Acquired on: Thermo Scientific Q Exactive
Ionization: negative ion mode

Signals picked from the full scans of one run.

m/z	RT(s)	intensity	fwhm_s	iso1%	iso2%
118.970	278	3.5e4	4	-	-
153.031	278	3.3e4	108	-	-
254.982	279	8.0e4	37	-	-
182.921	280	1.6e5	14	-	-
143.916	280	1.2e5	26	-	-
168.013	280	1.0e5	42	-	-
141.070	280	2.0e5	8	-	-
241.156	281	3.0e4	40	-	-
114.936	282	2.2e5	6	-	-
148.906	283	1.8e5	3	-	-
248.973	283	3.3e4	58	-	-
222.135	283	3.6e5	7	9	-
122.035	283	3.8e4	112	-	-
254.015	283	3.0e4	37	-	-
302.155	283	3.0e4	13	-	-
513.664	284	4.0e4	17	-	-
140.963	284	2.6e5	5	-	-
204.970	284	5.7e4	7	-	-
167.016	284	4.7e4	37	-	-
238.095	284	4.4e4	30	-	-
182.921	285	2.2e5	23	-	-
121.032	285	6.9e4	3	-	-
146.046	286	5.9e4	26	-	-
118.970	286	3.5e4	7	-	-
160.935	287	2.5e5	60	-	-
310.091	287	7.3e4	13	-	-
501.665	287	4.0e4	15	-	-
114.936	287	2.4e5	4	-	-
181.072	287	4.7e4	6	-	-
140.964	288	3.3e5	21	-	-
120.987	288	4.3e4	69	-	-
121.073	290	3.3e4	38	-	-
141.071	291	3.2e5	9	-	-
114.936	291	2.2e5	4	-	-
204.970	292	5.2e4	14	-	-
116.112	293	4.3e4	11	-	-
140.963	296	3.1e5	6	-	-
274.068	296	6.1e4	32	-	-
148.906	297	1.5e5	16	-	-
121.032	298	6.5e4	15	-	-
247.948	299	4.3e4	9	-	-
261.067	301	6.2e4	27	-	-
246.056	302	6.6e4	20	-	-
249.069	302	3.2e4	19	-	-
185.157	303	7.0e4	13	-	-
203.930	303	3.6e4	37	-	-
140.964	304	3.1e5	5	-	-
179.919	304	6.6e4	53	-	-
114.936	305	2.7e5	5	-	-
204.970	305	5.8e4	6	-	-
113.989	305	3.2e4	68	-	-
137.024	306	1.3e5	179	-	-
299.069	306	3.4e4	21	-	-
171.958	306	2.9e5	59	-	-
182.921	306	2.2e5	5	-	-
173.956	306	1.3e5	51	-	-
207.058	306	3.7e4	28	-	-
371.160	307	3.6e5	23	-	-
136.052	307	3.0e5	28	-	-
267.079	307	8.7e4	29	-	-
159.939	307	8.2e4	61	-	-
210.076	307	7.5e4	25	-	-
213.150	307	6.9e4	12	-	-
213.015	307	6.4e4	45	-	-
166.062	307	5.1e4	27	-	-
393.142	307	4.2e4	21	-	-
225.027	307	3.9e4	29	-	-
250.145	307	3.0e4	39	-	-
187.072	308	9.4e4	8	-	-
184.995	308	9.3e4	19	-	-
133.014	308	4.6e4	25	-	-
475.133	308	4.2e4	26	-	-
153.056	308	3.2e4	176	-	-
161.936	308	3.3e4	43	-	-
143.023	309	1.5e5	32	-	-
175.061	309	1.2e5	32	-	-
75.000	309	8.9e4	23	-	-
100.031	309	7.4e4	27	-	-
133.051	309	7.1e4	34	-	-
197.082	309	3.9e4	28	-	-
116.929	309	3.4e5	141	-	-
378.142	309	2.6e5	11	-	-
247.068	309	2.5e5	27	-	-
154.062	309	1.9e5	28	-	-
242.176	309	1.6e5	11	15	-
181.072	309	8.6e4	27	-	-
131.045	309	7.0e4	26	-	-
156.027	309	5.7e4	31	-	-
331.097	309	4.5e4	24	-	-
271.119	309	3.8e4	22	-	-
564.233	309	3.7e4	10	-	-
73.020	309	3.4e4	15	-	-
307.140	309	3.3e4	29	-	-
288.054	309	3.2e4	5	-	-
370.156	309	3.2e4	18	-	-
211.073	310	3.0e5	25	-	-
215.092	310	2.0e5	24	-	-
89.043	310	1.9e5	24	-	-
327.100	310	1.7e5	26	-	-
373.125	310	1.6e5	11	-	-
